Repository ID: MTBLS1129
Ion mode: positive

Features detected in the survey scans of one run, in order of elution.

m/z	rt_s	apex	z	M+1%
303.306	329	8.3e3	1	14
293.210	330	7.2e3	-	-
758.569	330	4.5e3	-	-
468.305	330	4.4e3	-	-
457.230	330	1.3e4	1	28
362.886	331	2.9e4	-	-
88.951	331	2.7e4	-	-
188.917	331	1.5e4	-	-
316.051	331	1.4e4	-	-
101.950	331	1.3e4	-	-
231.907	331	1.1e4	-	-
100.110	331	8.1e3	-	-
77.037	331	7.3e3	-	-
192.938	331	6.4e3	-	-
229.142	331	5.9e3	-	-
272.933	331	9.6e3	-	-
310.233	331	5.0e3	-	-
786.601	331	4.2e3	-	-
165.049	331	5.8e3	-	-
258.278	331	5.5e3	-	-
318.301	332	1.6e4	1	21
290.945	332	3.7e3	-	-
531.270	332	7.4e3	1	30
126.990	332	5.6e3	-	-
459.377	332	8.5e3	1	30
256.168	332	3.7e3	-	-
272.200	333	1.3e4	-	-
605.545	333	4.4e3	-	-
217.104	333	3.9e3	-	-
218.151	333	5.4e3	-	-
627.537	334	4.7e3	-	-
288.197	334	9.9e3	-	-
236.999	334	6.1e3	-	-
455.381	335	1.1e4	1	29
165.049	335	5.8e3	-	-
282.903	335	4.2e3	-	-
73.532	335	5.4e3	-	-
346.309	335	4.4e3	-	-
426.259	336	3.8e3	1	33
175.133	337	7.6e3	-	-
149.059	337	1.7e4	1	10
382.315	337	1.6e4	1	22
321.130	337	1.4e4	1	20
337.435	337	5.4e3	-	-
253.629	337	9.3e3	2	32
353.076	337	9.0e3	-	-
399.073	337	4.4e3	1	27
490.293	337	4.1e3	-	-
396.308	338	4.5e3	-	-
263.201	338	1.8e4	1	18
357.278	338	8.6e3	1	27
282.907	339	4.2e3	-	-
350.254	340	4.8e3	1	34
518.322	340	9.7e3	1	29
500.275	340	4.7e3	-	-
282.903	340	4.1e3	-	-
228.270	340	2.2e4	-	-
344.114	340	9.4e3	1	21
287.125	340	5.3e3	-	-
228.267	341	2.3e4	-	-
344.118	341	9.1e3	1	21
149.023	341	5.3e3	-	-
316.320	341	4.1e3	-	-
542.321	341	1.3e4	1	31
362.125	341	5.5e3	-	-
627.530	341	4.6e3	-	-
325.195	341	5.1e3	1	25
290.639	341	4.2e3	-	-
322.270	342	1.7e4	-	-
241.178	342	4.6e3	-	-
761.590	342	3.9e3	-	-
255.945	343	1.2e4	-	-
252.266	343	8.6e3	-	-
264.268	343	7.1e3	-	-
786.592	343	3.8e3	-	-
217.104	343	3.7e3	-	-
256.954	344	4.1e3	-	-
81.521	344	2.4e4	-	-
237.002	344	5.7e3	-	-
149.059	344	9.4e3	-	-
229.139	345	4.1e3	-	-
416.337	345	1.5e4	1	25
512.335	346	6.5e3	1	24
445.339	346	4.0e3	-	-
374.319	346	1.0e4	1	24
358.166	346	5.0e3	-	-
229.142	346	4.2e3	-	-
301.215	346	3.8e3	-	-
242.282	346	1.0e4	1	21
452.278	346	1.6e4	1	23
61.008	347	8.3e3	-	-
168.024	347	3.8e3	-	-
165.986	347	4.2e3	-	-
398.314	347	4.1e3	1	34
266.641	348	2.8e4	-	-
516.307	348	8.1e3	1	28
578.275	348	5.6e3	-	-
516.304	348	7.1e3	1	32
478.296	348	5.4e3	-	-
218.151	348	4.9e3	-	-
231.907	348	7.1e3	-	-
236.999	348	5.7e3	-	-
282.903	350	4.0e3	-	-
482.327	350	8.2e3	1	26
605.548	350	5.3e3	-	-
277.236	351	9.2e3	-	-
322.295	351	6.8e3	1	24
343.245	351	2.7e4	1	17
325.198	351	1.4e4	1	17
527.130	351	1.1e4	1	26
511.157	352	1.6e4	1	25
321.263	352	1.2e4	-	-
302.305	352	1.1e4	1	23
284.295	352	4.2e3	-	-
256.954	352	3.9e3	-	-
415.352	352	1.3e4	1	22
229.139	352	3.9e3	-	-
217.104	353	4.2e3	-	-
478.293	353	1.5e4	1	23
337.272	353	7.1e3	-	-
236.999	353	5.8e3	-	-
126.990	353	5.4e3	-	-
355.208	353	4.9e3	-	-
125.086	353	4.8e3	-	-
361.272	354	6.6e3	1	27
502.292	354	1.8e4	1	26
568.339	354	8.7e3	-	-
321.621	354	4.4e3	2	54
303.647	354	4.1e3	-	-
542.321	354	1.4e4	1	28
604.289	354	7.8e3	1	33
359.237	354	4.7e3	-	-
319.192	354	4.6e3	-	-
627.535	354	4.5e3	-	-
126.994	355	5.5e3	-	-
240.099	355	5.2e3	-	-
271.656	355	4.6e3	-	-
391.244	355	4.0e3	1	28
291.646	355	9.7e3	2	38
442.351	355	8.8e3	1	25
125.083	355	4.7e3	-	-
255.945	356	1.1e4	-	-
291.196	356	9.7e3	-	-
165.049	356	5.7e3	2	18
440.275	356	9.3e3	1	20
217.107	356	4.0e3	-	-
761.586	357	4.1e3	-	-
282.907	357	4.2e3	-	-
260.641	357	1.9e4	-	-
255.942	357	1.1e4	-	-
301.215	357	4.3e3	-	-
566.275	357	4.3e3	-	-
229.139	357	3.8e3	-	-
398.325	358	1.9e4	1	24
261.137	358	6.2e3	-	-
503.188	358	6.0e3	-	-
237.002	358	5.6e3	-	-
399.326	358	4.8e3	-	-
215.092	358	6.1e3	-	-
126.994	358	5.1e3	-	-
548.272	358	4.4e3	1	27
521.196	358	4.1e3	1	29
282.625	358	3.7e3	-	-
217.104	359	4.0e3	-	-
303.646	359	2.8e4	2	30
125.087	359	4.5e3	-	-
313.233	359	3.7e3	-	-
516.242	359	1.5e4	1	20
457.398	359	1.1e4	1	28
314.304	359	9.6e3	1	23
524.275	359	8.0e3	1	33
455.183	359	7.2e3	-	-
473.195	360	2.7e4	1	19
258.623	360	1.9e4	-	-
516.237	360	1.5e4	-	-
337.273	360	1.2e4	1	23
460.279	360	1.1e4	1	23
478.518	360	6.2e3	-	-
540.240	360	5.8e3	-	-
758.565	360	4.6e3	1	46
500.274	360	1.8e4	1	24
590.319	360	1.2e4	1	33
479.187	360	1.0e4	-	-
497.195	360	1.0e4	1	23
518.290	360	5.8e3	2	62
530.286	360	4.7e3	2	70
361.274	360	4.6e3	1	33
229.142	360	3.9e3	-	-
241.978	361	2.1e4	-	-
318.876	361	1.4e4	-	-
188.915	361	1.3e4	-	-
316.050	361	1.0e4	-	-
319.192	361	8.2e3	-	-
273.951	361	5.9e3	-	-
77.037	361	5.7e3	-	-
459.353	361	2.1e4	-	-
558.293	361	1.8e4	1	21
483.247	361	1.6e4	-	-
330.123	361	1.3e4	2	44
313.634	361	1.3e4	2	37
